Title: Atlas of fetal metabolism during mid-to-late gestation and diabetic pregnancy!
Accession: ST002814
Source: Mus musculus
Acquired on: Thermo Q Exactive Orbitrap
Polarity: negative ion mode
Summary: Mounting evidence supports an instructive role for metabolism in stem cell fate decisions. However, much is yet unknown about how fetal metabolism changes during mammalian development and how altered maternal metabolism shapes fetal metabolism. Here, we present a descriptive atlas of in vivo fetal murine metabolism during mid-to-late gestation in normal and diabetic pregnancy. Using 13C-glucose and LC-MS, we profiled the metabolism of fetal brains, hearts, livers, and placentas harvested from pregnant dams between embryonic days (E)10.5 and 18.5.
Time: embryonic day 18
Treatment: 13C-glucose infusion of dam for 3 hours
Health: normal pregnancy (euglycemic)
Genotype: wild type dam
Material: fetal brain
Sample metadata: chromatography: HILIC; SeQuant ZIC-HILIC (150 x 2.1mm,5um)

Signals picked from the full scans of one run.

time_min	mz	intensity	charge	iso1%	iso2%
5.92	152.033	1.8e4	-	-	-
5.92	369.108	1.6e4	-	-	-
5.92	226.010	1.5e4	-	-	-
5.97	354.080	1.6e5	1	18	-
5.97	270.063	1.5e5	1	19	-
5.97	405.101	1.3e5	1	19	-
5.97	594.205	1.2e5	1	29	-
5.97	399.093	1.1e5	-	-	-
5.97	252.107	1.1e5	-	-	-
5.97	361.138	1.0e5	-	-	-
5.97	586.174	8.9e4	-	-	-
5.97	242.039	8.8e4	-	-	-
5.97	413.133	7.4e4	-	-	-
5.97	226.037	6.8e4	-	-	-
5.97	135.043	6.4e4	-	-	-
5.97	351.071	5.4e4	-	-	-
5.97	163.038	5.2e4	-	-	-
5.97	392.057	5.1e4	-	-	-
5.97	217.117	4.5e4	-	-	-
5.97	216.085	4.2e4	-	-	-
5.97	371.106	3.9e4	-	-	-
5.97	184.951	3.2e4	-	-	-
5.97	229.046	3.2e4	-	-	-
5.97	602.237	3.2e4	-	-	-
5.97	178.052	3.0e4	-	-	-
5.97	394.072	2.9e4	-	-	-
5.97	336.896	2.8e4	-	-	-
5.97	277.084	2.7e4	-	-	-
5.97	421.075	2.6e4	-	-	-
5.97	406.899	2.4e4	-	-	-
5.97	379.012	2.4e4	-	-	-
5.97	115.051	2.3e4	-	-	-
5.97	235.951	2.3e4	-	-	-
5.97	370.066	2.2e4	-	-	-
5.97	401.153	2.2e4	-	-	-
5.97	603.143	1.9e4	-	-	-
5.97	616.187	1.9e4	-	-	-
5.97	124.005	1.8e4	-	-	-
6.03	132.028	1.9e5	-	-	-
6.03	239.001	1.7e5	-	-	-
6.03	334.989	1.6e5	-	-	-
6.03	252.064	1.4e5	1	17	12
6.03	316.978	1.2e5	-	-	-
6.03	211.037	1.1e5	-	-	-
6.03	135.010	1.1e5	-	-	-
6.03	308.993	1.0e5	-	-	-
6.03	294.085	8.5e4	-	-	-
6.03	114.041	7.6e4	-	-	-
6.03	282.082	7.2e4	-	-	-
6.03	135.032	6.8e4	-	-	-
6.03	167.011	6.2e4	-	-	-
6.03	218.020	5.5e4	-	-	-
6.03	238.005	4.6e4	-	-	-
6.03	333.993	4.5e4	-	-	-
6.03	333.010	4.4e4	-	-	-
6.03	180.092	4.4e4	-	-	-
6.03	378.101	3.8e4	-	-	-
6.03	332.132	3.7e4	-	-	-
6.03	369.095	3.7e4	-	-	-
6.03	182.981	3.5e4	-	-	-
6.03	220.080	3.5e4	-	-	-
6.03	255.033	3.2e4	-	-	-
6.03	114.018	3.1e4	-	-	-
6.03	335.040	2.9e4	-	-	-
6.03	315.982	2.8e4	-	-	-
6.03	184.988	2.7e4	-	-	-
6.03	152.532	2.7e4	-	-	-
6.03	181.061	2.6e4	-	-	-
6.03	311.113	2.3e4	-	-	-
6.03	180.048	2.0e4	-	-	-
6.03	223.070	1.8e4	-	-	-
6.03	114.049	1.8e4	-	-	-
6.03	172.044	1.8e4	-	-	-
6.03	137.984	1.7e4	-	-	-
6.03	175.059	1.6e4	-	-	-
6.03	258.013	1.5e4	-	-	-
6.08	273.026	1.2e5	-	-	-
6.08	182.970	8.8e4	-	-	-
6.08	159.075	8.2e4	-	-	-
6.08	326.070	6.9e4	-	-	-
6.08	279.051	6.8e4	-	-	-
6.08	544.223	4.9e4	-	-	-
6.08	522.241	4.5e4	-	-	-
6.08	180.089	3.8e4	-	-	-
6.08	182.945	3.4e4	-	-	-
6.08	290.086	3.1e4	-	-	-
6.08	324.055	2.9e4	-	-	-
6.08	144.064	2.7e4	-	-	-
6.08	330.064	2.3e4	-	-	-
6.08	376.062	2.0e4	-	-	-
6.08	262.143	1.2e4	-	-	-
6.13	164.036	1.7e5	-	-	-
6.13	309.044	1.4e5	1	16	-
6.13	141.065	6.9e4	-	-	-
6.13	356.117	3.7e4	-	-	-
6.13	552.255	3.7e4	-	-	-
6.13	356.063	3.3e4	-	-	-
6.13	345.065	2.1e4	-	-	-
6.13	244.117	1.6e4	-	-	-
6.13	141.090	1.4e4	-	-	-
6.18	182.954	9.6e4	-	-	-
6.18	245.112	8.8e4	-	-	-
6.18	363.151	6.2e4	-	-	-
6.18	362.100	5.4e4	-	-	-
6.18	339.189	4.8e4	-	-	-
6.18	238.048	3.6e4	-	-	-
6.18	135.035	3.1e4	-	-	-
6.18	94.991	2.7e4	-	-	-
6.18	120.064	2.5e4	-	-	-
6.18	193.033	2.4e4	-	-	-
6.18	304.078	2.2e4	-	-	-
6.18	160.059	2.0e4	-	-	-
6.18	191.054	1.7e4	-	-	-
6.18	282.278	1.2e4	-	-	-
6.24	103.002	1.8e5	-	-	-
6.24	365.117	1.3e5	-	-	-
6.24	355.049	1.2e5	-	-	-
6.24	182.990	1.1e5	-	-	-
6.24	73.028	1.0e5	-	-	-
6.24	347.107	9.8e4	-	-	-
6.24	227.101	6.7e4	-	-	-
6.24	347.056	3.8e4	-	-	-
6.24	201.122	2.5e4	-	-	-
6.24	178.107	2.2e4	-	-	-
6.24	384.177	1.6e4	-	-	-
6.24	479.075	1.5e4	-	-	-
6.29	133.012	1.6e5	-	-	-
6.29	383.111	1.5e5	1	22	-
6.29	220.117	1.3e5	-	-	-
6.29	158.116	9.4e4	-	-	-
6.29	141.015	8.6e4	-	-	-
6.29	99.043	7.0e4	-	-	-
6.29	327.157	5.7e4	-	-	-
6.29	195.073	5.7e4	-	-	-
6.29	185.005	5.7e4	-	-	-
6.29	345.101	5.5e4	-	-	-
6.29	154.016	5.1e4	-	-	-
6.29	160.096	5.0e4	-	-	-
6.29	262.128	4.9e4	-	-	-
6.29	203.102	3.8e4	-	-	-
6.29	206.101	3.1e4	-	-	-
6.29	325.038	2.9e4	-	-	-
6.29	334.196	2.8e4	-	-	-
6.29	224.997	2.5e4	-	-	-
6.29	204.086	2.4e4	-	-	-
6.29	144.101	2.4e4	-	-	-
6.29	225.036	2.3e4	-	-	-
6.29	383.200	2.3e4	-	-	-
6.29	352.122	1.9e4	-	-	-
6.29	161.055	1.9e4	-	-	-
6.29	290.066	1.8e4	-	-	-
6.29	236.075	1.4e4	-	-	-
6.29	152.978	1.4e4	-	-	-
6.29	134.959	1.3e4	-	-	-
6.34	303.056	1.1e5	-	-	-
6.34	315.091	7.0e4	1	25	-
6.34	437.067	6.9e4	-	-	-
6.34	90.969	4.9e4	-	-	-
6.34	197.020	3.6e4	-	-	-
6.34	184.952	3.0e4	-	-	-
6.34	406.145	2.8e4	-	-	-
6.34	403.025	2.6e4	-	-	-
6.34	173.080	2.6e4	-	-	-
6.34	284.123	1.8e4	-	-	-
6.34	230.984	1.6e4	-	-	-
6.39	323.076	7.1e4	-	-	-
6.39	335.048	6.2e4	-	-	-
6.39	267.023	5.1e4	-	-	-
6.39	413.068	2.7e4	-	-	-
6.39	252.053	2.4e4	-	-	-
6.39	455.077	2.2e4	-	-	-
6.39	357.030	2.0e4	-	-	-
6.39	178.070	1.6e4	-	-	-
6.44	80.915	1.9e5	-	-	-
6.44	307.065	1.8e5	1	12	-
6.44	359.045	1.2e5	-	-	-
6.44	140.917	9.2e4	-	-	-
6.44	146.080	8.8e4	-	-	-
6.44	142.915	8.6e4	-	-	-
6.44	252.933	7.6e4	-	-	-
6.44	254.931	7.2e4	-	-	-
6.44	377.056	3.9e4	-	-	-
6.44	256.057	3.6e4	-	-	-
6.44	125.033	3.1e4	-	-	-
6.44	456.127	2.6e4	-	-	-
6.44	435.051	1.9e4	-	-	-
6.44	183.022	1.8e4	-	-	-
6.44	187.036	1.7e4	-	-	-
6.44	361.004	1.7e4	-	-	-
6.50	78.917	1.9e5	-	-	-
6.50	258.980	1.3e5	1	19	91
6.50	271.958	8.5e4	-	-	-
6.50	269.960	7.9e4	-	-	-
6.50	257.076	7.5e4	-	-	-
6.50	198.069	7.1e4	-	-	-
6.50	174.039	7.0e4	-	-	-
6.50	257.817	5.4e4	-	-	-
6.50	302.999	5.1e4	-	-	-
6.50	206.787	5.1e4	-	-	-
6.50	224.011	4.5e4	-	-	-
